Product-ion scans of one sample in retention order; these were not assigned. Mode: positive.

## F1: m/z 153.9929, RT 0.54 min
{151.959, 0.182}, {150.964, 0.153}, {141.987, 0.234}, {141.016, 0.180}, {140.979, 0.312}, {132.957, 0.129}, {129.920, 0.123}, {127.000, 0.126}
{124.008, 0.185}, {122.921, 0.128}, {120.984, 0.127}, {111.020, 0.231}, {108.989, 0.267}, {106.957, 0.137}, {106.928, 0.193}, {102.009, 0.287}
{97.010, 1.000}, {90.948, 0.462}, {81.018, 0.155}, {81.000, 0.193}, {79.021, 0.823}, {78.994, 0.336}

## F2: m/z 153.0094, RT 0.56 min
{150.960, 0.059}, {141.986, 0.220}, {141.018, 0.360}, {140.980, 0.273}, {138.999, 0.108}, {127.002, 0.083}, {123.009, 0.279}, {122.967, 0.102}
{119.021, 0.065}, {118.016, 0.279}, {115.014, 0.094}, {110.019, 0.285}, {109.020, 0.059}, {108.988, 0.089}, {104.995, 0.124}, {101.013, 0.374}
{97.008, 1.000}, {90.981, 0.074}, {79.022, 0.119}, {78.997, 0.366}, {70.955, 0.053}

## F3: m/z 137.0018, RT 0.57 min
{125.010, 0.076}, {118.948, 0.041}, {116.094, 0.045}, {116.005, 0.203}, {105.006, 0.044}, {104.014, 0.448}, {102.952, 0.079}, {97.003, 0.226}
{95.999, 0.686}, {95.009, 1.000}, {88.924, 0.043}, {87.998, 0.083}, {86.993, 0.750}, {86.000, 0.155}, {80.013, 0.054}, {78.994, 0.058}
{77.988, 0.338}, {76.999, 0.063}, {74.014, 0.063}, {69.986, 0.041}

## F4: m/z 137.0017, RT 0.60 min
{116.006, 0.075}, {104.013, 0.348}, {103.999, 0.116}, {97.006, 0.093}, {95.998, 0.513}, {95.008, 1.000}, {87.996, 0.078}, {87.928, 0.048}
{86.993, 0.742}, {86.002, 0.201}, {77.987, 0.185}, {76.996, 0.078}

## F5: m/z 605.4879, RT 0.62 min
{575.996, 0.066}, {575.490, 0.146}, {566.984, 0.060}, {566.488, 0.090}, {565.962, 0.064}, {546.484, 0.121}, {545.991, 0.216}, {545.488, 0.650}
{536.483, 0.053}, {489.487, 0.107}, {474.944, 0.057}, {431.941, 0.064}, {319.932, 0.045}, {259.929, 0.073}, {247.940, 0.051}, {245.934, 0.048}
{188.969, 0.097}, {171.960, 0.053}, {170.958, 1.000}, {155.932, 0.197}, {152.948, 0.637}, {137.923, 0.121}

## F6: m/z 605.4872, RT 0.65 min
{575.993, 0.069}, {575.492, 0.097}, {566.972, 0.062}, {565.959, 0.061}, {546.497, 0.132}, {545.995, 0.117}, {545.962, 0.081}, {545.489, 0.763}
{536.482, 0.047}, {321.919, 0.054}, {247.936, 0.091}, {246.924, 0.060}, {188.968, 0.113}, {173.946, 0.095}, {172.953, 0.054}, {171.959, 0.060}
{170.958, 1.000}, {168.960, 0.074}, {155.933, 0.152}, {152.947, 0.492}, {150.953, 0.087}, {137.924, 0.179}

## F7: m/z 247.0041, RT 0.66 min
{204.926, 0.041}, {189.914, 0.100}, {187.002, 0.602}, {186.930, 0.467}, {171.903, 0.310}, {168.991, 0.263}, {168.917, 0.328}, {159.007, 1.000}
{157.013, 0.054}, {153.894, 0.360}, {143.983, 0.281}, {143.013, 0.758}, {140.996, 0.201}, {135.928, 0.070}, {127.990, 0.047}, {125.969, 0.043}
{125.001, 0.254}, {123.006, 0.047}, {109.979, 0.057}, {97.007, 0.077}, {90.902, 0.090}

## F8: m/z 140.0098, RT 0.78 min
{129.951, 0.117}, {127.945, 0.125}, {125.974, 0.124}, {124.999, 0.241}, {124.966, 0.664}, {122.992, 0.092}, {122.971, 0.076}, {122.940, 0.088}
{110.009, 0.117}, {106.009, 0.130}, {99.004, 0.830}, {97.008, 1.000}, {93.977, 0.137}, {88.989, 0.305}, {80.992, 0.449}, {78.998, 0.312}

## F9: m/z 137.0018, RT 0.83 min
{126.002, 0.065}, {116.006, 0.236}, {108.010, 0.046}, {104.943, 0.052}, {104.015, 0.562}, {97.009, 0.080}, {96.998, 0.054}, {95.999, 0.865}
{95.008, 1.000}, {87.991, 0.143}, {86.993, 0.897}, {86.095, 0.041}, {86.003, 0.341}, {79.023, 0.049}, {77.987, 0.277}

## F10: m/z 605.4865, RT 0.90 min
{575.986, 0.075}, {575.495, 0.231}, {574.505, 0.057}, {566.483, 0.100}, {565.957, 0.139}, {545.997, 0.220}, {545.490, 0.586}, {536.490, 0.095}
{384.969, 0.063}, {321.930, 0.133}, {265.939, 0.074}, {247.936, 0.103}, {245.937, 0.080}, {188.967, 0.176}, {173.945, 0.059}, {171.961, 0.067}
{170.959, 1.000}, {168.959, 0.091}, {155.932, 0.168}, {153.956, 0.062}, {152.949, 0.707}, {137.924, 0.155}

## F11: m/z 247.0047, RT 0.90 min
{189.916, 0.106}, {188.008, 0.072}, {187.927, 0.056}, {187.002, 0.708}, {186.928, 0.663}, {185.006, 0.072}, {177.001, 0.054}, {171.977, 0.052}
{171.905, 0.479}, {168.990, 0.390}, {168.917, 0.253}, {159.008, 1.000}, {153.894, 0.220}, {144.936, 0.053}, {143.983, 0.425}, {143.013, 0.443}
{140.996, 0.232}, {135.926, 0.052}, {125.001, 0.303}, {109.976, 0.080}, {108.908, 0.058}, {90.905, 0.138}

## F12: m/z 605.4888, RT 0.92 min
{575.496, 0.162}, {566.490, 0.102}, {545.988, 0.155}, {545.956, 0.134}, {545.488, 0.888}, {544.986, 0.066}, {544.484, 0.062}, {433.946, 0.069}
{321.932, 0.085}, {209.982, 0.059}, {188.968, 0.118}, {172.954, 0.062}, {171.957, 0.075}, {170.958, 1.000}, {168.959, 0.135}, {155.933, 0.172}
{154.926, 0.062}, {152.947, 0.787}, {150.952, 0.070}, {149.951, 0.062}, {137.924, 0.147}, {123.993, 0.073}

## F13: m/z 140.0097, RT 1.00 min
{134.949, 0.104}, {124.970, 0.258}, {123.975, 0.127}, {122.985, 0.154}, {122.971, 0.106}, {117.014, 0.144}, {115.005, 0.210}, {110.009, 0.156}
{102.001, 0.247}, {99.005, 0.411}, {97.007, 1.000}, {96.970, 0.090}, {88.992, 0.085}, {80.996, 0.154}, {78.997, 0.304}, {78.980, 0.136}
{76.964, 0.143}, {75.947, 0.109}

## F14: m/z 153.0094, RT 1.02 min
{141.986, 0.130}, {141.016, 0.275}, {140.981, 0.049}, {132.010, 0.062}, {125.995, 0.053}, {123.008, 0.323}, {122.968, 0.153}, {110.956, 0.052}
{110.017, 0.094}, {109.011, 0.080}, {106.974, 0.135}, {104.995, 0.095}, {104.958, 0.069}, {101.015, 0.200}, {100.941, 0.068}, {99.003, 0.125}
{97.008, 1.000}, {93.982, 0.051}, {90.949, 0.077}, {88.992, 0.076}, {78.997, 0.254}, {74.926, 0.092}

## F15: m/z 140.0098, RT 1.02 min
{125.969, 0.166}, {124.962, 0.338}, {122.968, 0.314}, {109.007, 0.350}, {99.002, 1.000}, {98.983, 0.137}, {97.008, 0.278}, {90.988, 0.190}
{88.991, 0.264}, {87.063, 0.187}, {80.991, 0.295}, {78.996, 0.528}

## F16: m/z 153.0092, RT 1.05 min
{150.968, 0.085}, {141.987, 0.363}, {141.019, 0.354}, {140.980, 0.446}, {139.005, 0.082}, {132.014, 0.235}, {127.976, 0.073}, {123.993, 0.071}
{123.011, 0.109}, {122.967, 0.095}, {118.016, 0.236}, {115.021, 0.099}, {110.019, 0.343}, {109.008, 0.118}, {108.988, 0.273}, {106.973, 0.094}
{104.993, 0.213}, {104.959, 0.179}, {101.014, 0.209}, {97.007, 1.000}, {88.994, 0.080}, {78.996, 0.243}

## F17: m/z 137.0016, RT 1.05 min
{125.010, 0.161}, {118.003, 0.071}, {116.004, 0.209}, {113.021, 0.061}, {104.993, 0.062}, {104.014, 0.365}, {103.994, 0.066}, {99.006, 0.048}
{97.003, 0.059}, {95.997, 0.593}, {95.010, 1.000}, {91.875, 0.048}, {90.070, 0.078}, {88.008, 0.068}, {87.992, 0.059}, {86.993, 0.715}
{86.964, 0.098}, {86.003, 0.128}, {85.913, 0.099}, {77.987, 0.380}, {71.004, 0.042}

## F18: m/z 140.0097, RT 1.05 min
{126.997, 0.051}, {125.003, 0.126}, {124.966, 0.258}, {123.978, 0.063}, {122.982, 0.104}, {122.946, 0.087}, {120.991, 0.087}, {119.958, 0.129}
{118.997, 0.142}, {107.961, 0.126}, {101.989, 0.078}, {99.003, 0.397}, {97.006, 1.000}, {94.994, 0.111}, {92.982, 0.058}, {89.991, 0.088}
{88.981, 0.069}, {79.020, 0.084}, {78.993, 0.095}, {77.016, 0.149}, {76.953, 0.082}

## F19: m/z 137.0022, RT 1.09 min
{125.012, 0.182}, {116.004, 0.091}, {109.986, 0.046}, {104.015, 0.742}, {103.955, 0.041}, {97.008, 0.107}, {95.997, 0.960}, {95.009, 1.000}
{93.035, 0.042}, {88.966, 0.043}, {87.987, 0.060}, {87.929, 0.041}, {86.993, 0.949}, {86.002, 0.239}, {85.970, 0.075}, {77.987, 0.231}
{76.998, 0.166}, {76.945, 0.043}

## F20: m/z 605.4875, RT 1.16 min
{575.484, 0.115}, {566.960, 0.064}, {566.497, 0.076}, {565.967, 0.122}, {546.511, 0.097}, {545.986, 0.141}, {545.490, 0.966}, {536.473, 0.075}
{391.964, 0.056}, {247.935, 0.112}, {188.972, 0.096}, {175.994, 0.052}, {173.943, 0.080}, {172.959, 0.078}, {170.958, 1.000}, {155.932, 0.230}
{154.943, 0.055}, {153.936, 0.076}, {152.947, 0.408}, {150.951, 0.062}, {137.921, 0.122}, {92.031, 0.053}

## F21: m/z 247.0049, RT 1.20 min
{204.938, 0.105}, {189.920, 0.161}, {187.002, 0.869}, {186.929, 0.635}, {171.905, 0.518}, {168.992, 0.476}, {168.916, 0.380}, {166.999, 0.064}
{159.007, 1.000}, {158.969, 0.076}, {155.891, 0.060}, {153.892, 0.132}, {143.983, 0.346}, {143.012, 0.556}, {140.998, 0.172}, {139.004, 0.060}
{127.989, 0.082}, {125.975, 0.060}, {125.002, 0.364}, {108.913, 0.206}, {97.007, 0.080}, {90.903, 0.209}

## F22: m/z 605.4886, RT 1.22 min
{575.489, 0.228}, {566.514, 0.072}, {546.002, 0.096}, {545.489, 0.806}, {536.463, 0.078}, {530.734, 0.053}, {453.956, 0.047}, {355.137, 0.046}
{349.234, 0.056}, {250.910, 0.054}, {247.934, 0.071}, {188.972, 0.121}, {173.946, 0.106}, {170.959, 1.000}, {170.937, 0.070}, {155.936, 0.161}
{153.944, 0.100}, {153.008, 0.051}, {152.947, 0.606}, {139.913, 0.056}, {137.924, 0.247}, {123.991, 0.073}

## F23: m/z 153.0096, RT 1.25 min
{150.966, 0.068}, {143.000, 0.131}, {141.996, 0.178}, {141.017, 0.263}, {140.980, 0.332}, {140.010, 0.090}, {139.001, 0.147}, {127.000, 0.139}
{123.008, 0.458}, {122.971, 0.125}, {118.017, 0.210}, {109.013, 0.078}, {104.993, 0.118}, {101.015, 0.165}, {100.943, 0.067}, {97.007, 1.000}
{94.980, 0.071}, {92.010, 0.101}, {89.954, 0.068}, {88.992, 0.119}, {88.962, 0.079}, {78.996, 0.367}

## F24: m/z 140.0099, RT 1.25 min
{125.003, 0.124}, {119.014, 0.158}, {118.987, 0.122}, {118.016, 0.171}, {117.013, 0.183}, {108.989, 0.112}, {106.948, 0.207}, {99.003, 1.000}
{97.006, 0.693}, {92.929, 0.097}, {91.921, 0.149}, {90.948, 0.124}, {88.991, 0.165}, {87.002, 0.220}, {80.991, 0.687}, {78.998, 0.671}

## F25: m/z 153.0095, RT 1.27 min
{141.988, 0.211}, {141.019, 0.615}, {140.982, 0.348}, {138.996, 0.106}, {123.008, 0.390}, {122.970, 0.154}, {120.981, 0.125}, {118.015, 0.190}
{114.000, 0.123}, {110.022, 0.392}, {109.010, 0.502}, {106.974, 0.149}, {104.995, 0.416}, {101.086, 0.121}, {101.013, 0.440}, {97.007, 1.000}
{92.008, 0.114}, {90.980, 0.132}, {90.948, 0.114}, {88.993, 0.105}, {79.020, 0.103}, {78.997, 0.383}

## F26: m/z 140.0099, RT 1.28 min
{136.958, 0.096}, {136.930, 0.276}, {134.966, 0.198}, {127.989, 0.123}, {127.946, 0.177}, {125.969, 0.371}, {124.989, 0.316}, {124.963, 0.122}
{123.975, 0.178}, {118.017, 0.198}, {117.008, 0.171}, {109.996, 0.138}, {109.000, 0.160}, {104.959, 0.198}, {101.998, 0.325}, {99.004, 1.000}
{97.997, 0.222}, {97.007, 0.847}, {95.009, 0.232}, {88.991, 0.543}, {80.989, 0.334}, {78.998, 0.561}

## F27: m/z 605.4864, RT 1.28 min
{575.488, 0.150}, {565.985, 0.068}, {557.001, 0.076}, {546.501, 0.196}, {545.981, 0.246}, {545.491, 0.604}, {544.982, 0.059}, {544.492, 0.088}
{467.817, 0.062}, {453.952, 0.063}, {449.882, 0.058}, {319.937, 0.086}, {247.939, 0.110}, {188.968, 0.313}, {172.948, 0.065}, {170.959, 1.000}
{168.959, 0.130}, {155.936, 0.089}, {153.003, 0.085}, {152.946, 0.624}, {150.951, 0.108}, {137.927, 0.073}

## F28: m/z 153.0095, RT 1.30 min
{141.986, 0.245}, {141.015, 0.202}, {140.982, 0.240}, {134.941, 0.056}, {132.015, 0.189}, {123.009, 0.418}, {122.970, 0.335}, {118.015, 0.231}
{117.915, 0.077}, {115.024, 0.099}, {110.019, 0.175}, {109.946, 0.052}, {108.991, 0.116}, {107.945, 0.131}, {101.013, 0.309}, {100.994, 0.058}
{97.007, 1.000}, {90.980, 0.139}, {88.965, 0.114}, {79.018, 0.141}, {78.996, 0.397}, {72.961, 0.076}

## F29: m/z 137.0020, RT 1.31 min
{134.980, 0.043}, {116.006, 0.076}, {110.006, 0.047}, {108.113, 0.041}, {107.990, 0.081}, {104.014, 0.240}, {103.997, 0.044}, {95.999, 0.671}
{95.009, 1.000}, {87.929, 0.125}, {86.993, 0.604}, {86.962, 0.066}, {86.005, 0.367}, {77.988, 0.429}, {76.988, 0.090}

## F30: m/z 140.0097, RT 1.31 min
{125.004, 0.119}, {124.962, 0.270}, {119.017, 0.280}, {117.008, 0.070}, {112.999, 0.143}, {108.967, 0.161}, {106.957, 0.261}, {100.992, 0.212}
{99.003, 0.230}, {97.006, 1.000}, {90.979, 0.098}, {80.991, 0.111}, {78.998, 0.700}

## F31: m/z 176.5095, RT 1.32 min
{146.007, 0.169}, {125.011, 0.206}, {117.001, 0.064}, {116.005, 0.272}, {105.012, 0.055}, {104.015, 0.531}, {96.001, 0.181}, {95.009, 1.000}
{86.993, 0.113}, {86.003, 0.334}, {76.997, 0.066}

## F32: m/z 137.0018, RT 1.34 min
{107.991, 0.057}, {105.001, 0.060}, {104.013, 0.427}, {95.999, 0.830}, {95.008, 0.649}, {86.992, 1.000}, {86.003, 0.468}, {80.011, 0.055}
{78.998, 0.060}, {78.014, 0.067}, {77.987, 0.343}, {76.999, 0.059}

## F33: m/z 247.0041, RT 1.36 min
{189.917, 0.069}, {188.922, 0.048}, {187.003, 0.600}, {186.928, 0.400}, {171.975, 0.062}, {171.903, 0.587}, {168.991, 0.433}, {168.917, 0.210}
{166.995, 0.098}, {161.001, 0.044}, {159.007, 1.000}, {153.893, 0.086}, {143.983, 0.403}, {143.958, 0.053}, {143.012, 0.467}, {140.998, 0.152}
{125.972, 0.097}, {125.000, 0.250}, {108.913, 0.083}, {92.998, 0.043}, {90.904, 0.061}

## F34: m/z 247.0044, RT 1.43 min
{189.913, 0.120}, {187.002, 0.524}, {186.928, 0.267}, {184.977, 0.047}, {171.904, 0.293}, {168.991, 0.138}, {168.918, 0.258}, {159.007, 1.000}
{153.895, 0.164}, {143.984, 0.255}, {143.011, 0.286}, {140.997, 0.161}, {125.974, 0.053}, {125.003, 0.143}, {108.914, 0.140}, {104.018, 0.043}
{99.005, 0.050}, {90.902, 0.155}

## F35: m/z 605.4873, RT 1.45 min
{575.497, 0.101}, {566.574, 0.062}, {566.492, 0.110}, {565.962, 0.119}, {546.494, 0.105}, {546.002, 0.117}, {545.489, 0.524}, {527.480, 0.069}
{489.486, 0.134}, {451.942, 0.068}, {321.913, 0.089}, {257.957, 0.092}, {247.934, 0.110}, {188.967, 0.318}, {173.945, 0.162}, {171.957, 0.065}
{170.957, 1.000}, {155.933, 0.214}, {154.949, 0.112}, {153.984, 0.065}, {152.949, 0.486}, {137.924, 0.129}

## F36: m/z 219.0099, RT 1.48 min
{219.013, 0.106}, {159.006, 1.000}, {152.967, 0.045}, {145.918, 0.045}, {143.984, 0.578}, {143.925, 0.072}, {140.998, 0.316}, {133.004, 0.042}
{129.008, 0.049}, {125.973, 0.098}, {122.984, 0.080}, {97.010, 0.055}, {83.951, 0.040}, {78.996, 0.100}

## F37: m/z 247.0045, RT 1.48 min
{204.941, 0.079}, {189.916, 0.076}, {187.003, 0.744}, {186.928, 0.381}, {171.905, 0.493}, {168.992, 0.508}, {168.918, 0.286}, {159.007, 1.000}
{153.966, 0.060}, {153.894, 0.256}, {143.984, 0.236}, {143.012, 0.459}, {140.997, 0.241}, {127.993, 0.070}, {125.003, 0.218}, {108.917, 0.099}
{90.902, 0.122}

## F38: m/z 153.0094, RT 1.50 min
{142.981, 0.063}, {141.017, 0.189}, {140.979, 0.238}, {139.003, 0.206}, {137.925, 0.051}, {132.965, 0.075}, {126.968, 0.042}, {123.008, 0.218}
{118.988, 0.071}, {118.017, 0.075}, {115.025, 0.044}, {110.020, 0.125}, {110.002, 0.054}, {109.013, 0.052}, {108.991, 0.131}, {106.970, 0.065}
{104.995, 0.096}, {101.013, 0.123}, {100.009, 0.044}, {97.007, 1.000}, {88.991, 0.135}, {78.996, 0.205}

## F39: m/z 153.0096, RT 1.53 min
{142.979, 0.061}, {141.016, 0.173}, {140.981, 0.187}, {124.987, 0.060}, {123.009, 0.133}, {122.969, 0.075}, {120.992, 0.061}, {118.016, 0.180}
{114.008, 0.076}, {110.019, 0.137}, {109.011, 0.156}, {108.989, 0.062}, {104.999, 0.089}, {102.011, 0.058}, {101.012, 0.148}, {100.005, 0.058}
{97.008, 1.000}, {88.994, 0.106}, {83.993, 0.059}, {79.023, 0.060}, {78.996, 0.172}, {72.936, 0.062}

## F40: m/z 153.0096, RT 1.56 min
{150.964, 0.084}, {142.984, 0.088}, {141.988, 0.201}, {141.015, 0.514}, {140.978, 0.113}, {132.014, 0.154}, {125.000, 0.146}, {123.980, 0.077}
{123.008, 0.344}, {118.016, 0.075}, {115.114, 0.153}, {110.022, 0.237}, {109.013, 0.238}, {108.994, 0.105}, {104.995, 0.268}, {104.958, 0.103}
{101.012, 0.163}, {97.006, 1.000}, {90.979, 0.391}, {88.993, 0.222}, {79.023, 0.127}, {78.997, 0.424}

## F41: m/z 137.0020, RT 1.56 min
{125.015, 0.085}, {109.983, 0.047}, {109.006, 0.057}, {108.010, 0.043}, {105.001, 0.060}, {104.016, 0.360}, {100.984, 0.067}, {100.003, 0.071}
{99.005, 0.097}, {97.002, 0.040}, {95.999, 0.737}, {95.970, 0.052}, {95.009, 1.000}, {87.999, 0.104}, {86.993, 0.635}, {86.955, 0.065}
{86.003, 0.339}, {77.986, 0.126}, {77.976, 0.119}, {76.994, 0.058}, {71.929, 0.055}

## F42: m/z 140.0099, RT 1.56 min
{126.959, 0.073}, {125.974, 0.206}, {124.967, 0.281}, {122.970, 0.112}, {110.013, 0.328}, {107.947, 0.051}, {104.957, 0.098}, {101.991, 0.145}
{99.003, 1.000}, {97.007, 0.648}, {93.976, 0.150}, {90.977, 0.121}, {88.992, 0.197}, {81.016, 0.166}, {80.990, 0.055}, {79.065, 0.219}
{78.994, 0.109}

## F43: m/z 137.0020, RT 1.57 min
{125.010, 0.214}, {118.995, 0.042}, {116.006, 0.196}, {109.024, 0.042}, {105.002, 0.101}, {104.016, 0.476}, {100.988, 0.076}, {97.994, 0.145}
{97.008, 0.118}, {96.029, 0.079}, {95.998, 0.601}, {95.009, 0.760}, {88.914, 0.046}, {87.929, 0.112}, {86.991, 1.000}, {86.872, 0.043}
{86.002, 0.294}, {78.991, 0.044}, {77.989, 0.437}, {76.995, 0.143}, {73.980, 0.073}

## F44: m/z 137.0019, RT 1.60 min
{125.009, 0.070}, {116.006, 0.185}, {107.991, 0.062}, {105.043, 0.061}, {105.016, 0.146}, {104.014, 1.000}, {99.002, 0.056}, {97.008, 0.160}
{95.999, 0.724}, {95.094, 0.118}, {95.060, 0.047}, {95.008, 0.690}, {90.002, 0.054}, {87.988, 0.058}, {87.928, 0.054}, {86.994, 0.818}
{86.004, 0.188}, {78.987, 0.067}, {77.985, 0.396}, {76.997, 0.081}, {76.963, 0.109}, {73.979, 0.070}

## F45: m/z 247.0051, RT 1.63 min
{204.940, 0.114}, {189.919, 0.205}, {187.001, 0.698}, {186.929, 1.000}, {171.903, 0.416}, {168.993, 0.239}, {168.918, 0.322}, {166.995, 0.048}
{160.005, 0.050}, {159.008, 0.866}, {157.014, 0.049}, {153.897, 0.236}, {150.991, 0.049}, {143.986, 0.371}, {143.013, 0.715}, {140.996, 0.201}
{126.923, 0.065}, {125.002, 0.406}, {115.057, 0.055}, {109.965, 0.047}, {108.916, 0.087}, {90.901, 0.164}

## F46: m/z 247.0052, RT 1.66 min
{204.939, 0.123}, {189.919, 0.064}, {187.931, 0.047}, {187.003, 0.603}, {186.929, 0.655}, {171.980, 0.055}, {171.905, 0.449}, {169.993, 0.043}
{168.992, 0.334}, {168.919, 0.460}, {160.012, 0.085}, {159.007, 1.000}, {158.964, 0.044}, {153.894, 0.286}, {143.984, 0.293}, {143.012, 0.496}
{140.995, 0.233}, {126.926, 0.076}, {125.001, 0.438}, {109.977, 0.050}, {108.918, 0.044}, {90.904, 0.164}

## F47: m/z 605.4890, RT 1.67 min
{575.490, 0.271}, {566.983, 0.082}, {566.483, 0.106}, {546.478, 0.174}, {545.994, 0.195}, {545.487, 1.000}, {545.398, 0.073}, {544.982, 0.075}
{536.482, 0.183}, {489.492, 0.107}, {339.939, 0.117}, {247.933, 0.246}, {188.966, 0.275}, {173.948, 0.078}, {172.949, 0.104}, {171.963, 0.083}
{170.957, 0.827}, {155.936, 0.195}, {152.947, 0.737}, {150.952, 0.079}, {137.923, 0.290}, {123.994, 0.109}

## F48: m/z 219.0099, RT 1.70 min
{219.010, 0.174}, {201.003, 0.151}, {161.006, 0.120}, {160.089, 0.047}, {159.008, 1.000}, {158.958, 0.080}, {157.016, 0.074}, {143.985, 0.459}
{143.925, 0.069}, {142.972, 0.041}, {140.997, 0.119}, {140.926, 0.072}, {139.002, 0.052}, {131.982, 0.047}, {125.975, 0.055}, {110.988, 0.055}
{99.000, 0.058}, {97.007, 0.055}, {95.014, 0.052}, {90.090, 0.094}, {80.992, 0.041}

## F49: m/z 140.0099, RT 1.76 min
{136.919, 0.051}, {127.955, 0.059}, {125.004, 0.066}, {124.987, 0.041}, {124.966, 0.144}, {109.979, 0.048}, {104.993, 0.054}, {104.956, 0.047}
{101.993, 0.060}, {99.003, 0.604}, {97.008, 1.000}, {96.966, 0.046}, {80.992, 0.201}, {78.997, 0.186}, {78.959, 0.059}

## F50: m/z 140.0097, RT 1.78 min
{126.978, 0.094}, {125.973, 0.301}, {125.958, 0.167}, {125.004, 0.210}, {124.966, 0.199}, {122.951, 0.284}, {118.003, 0.188}, {117.013, 0.194}
{113.999, 0.257}, {110.985, 0.144}, {105.966, 0.207}, {104.961, 0.073}, {101.996, 0.194}, {99.003, 1.000}, {97.007, 0.974}, {89.993, 0.168}
{88.990, 0.083}, {80.993, 0.495}, {78.996, 0.392}

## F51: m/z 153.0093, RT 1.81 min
{141.983, 0.093}, {141.016, 0.331}, {140.981, 0.257}, {140.940, 0.048}, {138.999, 0.107}, {132.015, 0.050}, {123.009, 0.419}, {122.969, 0.147}
{115.020, 0.089}, {111.019, 0.049}, {110.019, 0.091}, {109.966, 0.056}, {109.008, 0.114}, {108.992, 0.191}, {104.996, 0.095}, {101.012, 0.157}
{100.995, 0.049}, {97.008, 1.000}, {96.971, 0.046}, {96.020, 0.059}, {90.979, 0.050}, {78.996, 0.149}

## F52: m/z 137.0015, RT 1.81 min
{125.012, 0.115}, {118.007, 0.054}, {116.997, 0.046}, {109.988, 0.049}, {108.985, 0.073}, {104.014, 0.497}, {99.004, 0.089}, {96.000, 0.988}
{95.010, 1.000}, {91.046, 0.060}, {87.931, 0.067}, {86.993, 0.759}, {86.003, 0.293}, {78.985, 0.093}, {77.986, 0.185}, {77.957, 0.041}
{76.997, 0.227}

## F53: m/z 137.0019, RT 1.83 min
{104.014, 0.420}, {97.003, 0.185}, {95.999, 1.000}, {95.009, 0.940}, {86.992, 0.793}, {86.003, 0.219}, {82.968, 0.047}, {82.021, 0.051}
{78.994, 0.042}, {77.988, 0.332}, {76.997, 0.043}, {74.975, 0.041}

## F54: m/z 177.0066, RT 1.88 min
{147.004, 0.154}, {146.008, 0.042}, {126.008, 0.089}, {125.011, 0.089}, {117.998, 0.099}, {117.005, 0.136}, {116.006, 0.147}, {105.012, 0.109}
{104.014, 0.454}, {97.004, 0.074}, {96.005, 0.347}, {95.009, 1.000}, {88.000, 0.068}, {86.996, 0.154}, {86.003, 0.297}, {77.990, 0.084}
{76.999, 0.043}

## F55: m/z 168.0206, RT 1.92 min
{151.999, 0.087}, {139.998, 0.095}, {138.991, 0.136}, {138.019, 0.685}, {129.014, 0.119}, {120.979, 0.102}, {117.023, 0.103}, {111.004, 0.155}
{110.011, 0.136}, {109.007, 0.310}, {108.016, 0.585}, {104.014, 0.084}, {102.999, 0.072}, {102.970, 0.160}, {101.998, 0.655}, {101.004, 0.268}
{100.944, 0.065}, {100.001, 1.000}, {96.026, 0.085}, {93.995, 0.064}, {90.949, 0.079}, {87.015, 0.102}

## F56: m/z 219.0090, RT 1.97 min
{219.011, 0.174}, {200.998, 0.059}, {170.992, 0.043}, {159.007, 1.000}, {158.952, 0.153}, {145.087, 0.044}, {143.984, 0.437}, {140.999, 0.091}
{134.958, 0.099}, {128.999, 0.055}, {125.973, 0.077}, {111.006, 0.043}, {109.940, 0.042}, {108.997, 0.058}, {99.005, 0.095}, {98.982, 0.046}
{93.069, 0.049}, {78.998, 0.099}

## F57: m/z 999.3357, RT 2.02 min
{339.125, 0.049}, {338.124, 0.167}, {320.117, 0.060}, {218.083, 0.141}, {177.073, 0.093}, {176.071, 1.000}, {172.076, 0.050}, {145.050, 0.067}
{130.065, 0.343}, {127.039, 0.070}, {85.028, 0.075}

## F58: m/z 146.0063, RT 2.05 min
{136.917, 0.185}, {135.920, 0.113}, {134.922, 0.367}, {118.911, 0.077}, {116.905, 0.120}, {116.006, 0.274}, {110.962, 0.119}, {109.963, 0.117}
{108.963, 0.248}, {108.009, 0.081}, {106.980, 0.109}, {104.924, 0.081}, {104.012, 0.281}, {96.000, 0.388}, {95.010, 1.000}, {90.947, 0.265}
{88.966, 0.204}, {86.993, 0.356}, {86.004, 0.198}, {72.932, 0.319}, {71.958, 0.112}, {70.956, 0.301}

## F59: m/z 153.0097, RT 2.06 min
{143.014, 0.076}, {142.023, 0.108}, {141.980, 0.156}, {141.016, 0.477}, {140.981, 0.410}, {138.997, 0.139}, {132.015, 0.149}, {127.000, 0.059}
{125.973, 0.061}, {123.008, 0.286}, {120.020, 0.058}, {118.016, 0.106}, {110.020, 0.079}, {106.970, 0.060}, {104.994, 0.185}, {104.959, 0.093}
{101.014, 0.551}, {100.946, 0.056}, {97.008, 1.000}, {92.009, 0.061}, {79.019, 0.169}, {78.997, 0.423}

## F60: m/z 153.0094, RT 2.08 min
{143.982, 0.054}, {141.986, 0.145}, {141.017, 0.093}, {140.981, 0.402}, {138.998, 0.119}, {123.010, 0.145}, {122.969, 0.057}, {118.016, 0.084}
{110.021, 0.070}, {109.009, 0.085}, {108.991, 0.107}, {104.994, 0.186}, {104.957, 0.095}, {101.012, 0.243}, {97.007, 1.000}, {93.957, 0.047}
{92.010, 0.075}, {90.978, 0.050}, {90.944, 0.057}, {79.020, 0.204}, {78.996, 0.483}, {78.012, 0.061}

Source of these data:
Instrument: Maxis II HD Bruker q-TOF
Preparation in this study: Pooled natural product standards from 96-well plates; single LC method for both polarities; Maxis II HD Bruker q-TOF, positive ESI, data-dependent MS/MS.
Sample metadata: run type: standard
Dataset: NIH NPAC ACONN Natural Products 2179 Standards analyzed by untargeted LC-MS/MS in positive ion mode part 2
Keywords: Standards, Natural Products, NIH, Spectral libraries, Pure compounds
